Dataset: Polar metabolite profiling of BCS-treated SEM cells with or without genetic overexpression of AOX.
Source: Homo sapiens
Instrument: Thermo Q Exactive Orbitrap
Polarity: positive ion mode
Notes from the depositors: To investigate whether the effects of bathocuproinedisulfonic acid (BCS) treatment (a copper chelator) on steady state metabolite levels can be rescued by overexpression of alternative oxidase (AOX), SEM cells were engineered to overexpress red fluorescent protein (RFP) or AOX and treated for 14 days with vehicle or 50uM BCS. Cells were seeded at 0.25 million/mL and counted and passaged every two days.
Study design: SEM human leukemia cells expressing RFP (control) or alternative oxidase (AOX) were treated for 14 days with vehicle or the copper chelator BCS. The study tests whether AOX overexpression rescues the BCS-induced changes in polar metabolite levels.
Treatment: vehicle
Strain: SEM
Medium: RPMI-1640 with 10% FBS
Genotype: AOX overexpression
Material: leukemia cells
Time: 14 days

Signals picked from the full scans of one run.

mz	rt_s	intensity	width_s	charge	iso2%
73.789	554	1.4e5	12	-	-
75.031	554	1.3e5	9	-	-
323.016	554	1.1e5	16	-	-
158.153	556	5.1e5	15	-	-
73.789	556	3.9e5	9	-	-
364.054	556	2.2e5	21	2	-
552.074	556	2.1e5	21	-	-
80.049	556	2.0e5	13	-	-
200.068	556	2.0e5	15	-	-
161.164	556	1.9e5	15	-	-
523.570	556	1.8e5	9	-	-
172.152	556	1.7e5	496	-	-
439.548	556	1.5e5	7	-	-
507.124	556	1.5e5	12	-	-
288.021	556	1.4e5	15	-	-
542.067	556	1.3e5	10	-	-
847.125	556	1.3e5	9	-	-
173.091	556	1.2e5	32	-	-
117.091	556	1.2e5	65	-	-
118.122	556	1.1e5	24	-	-
216.062	557	3.6e5	9	-	-
199.180	557	2.2e5	13	-	-
218.110	557	1.2e5	82	-	-
207.047	557	1.2e5	35	-	-
89.107	557	7.0e4	6	-	-
386.090	559	5.2e5	6	-	-
90.091	559	3.5e5	28	-	-
410.071	559	2.5e5	21	-	-
552.099	559	2.4e5	13	-	-
190.118	559	2.3e5	9	-	-
324.090	559	2.2e5	34	-	-
178.122	559	2.0e5	18	-	-
259.092	559	1.8e5	15	-	-
150.026	559	1.6e5	640	-	-
244.165	559	1.6e5	27	-	-
593.038	559	1.5e5	21	-	-
418.958	559	1.5e5	12	-	-
417.067	559	1.5e5	22	-	-
190.049	559	1.2e5	27	-	-
187.180	559	1.0e5	25	-	-
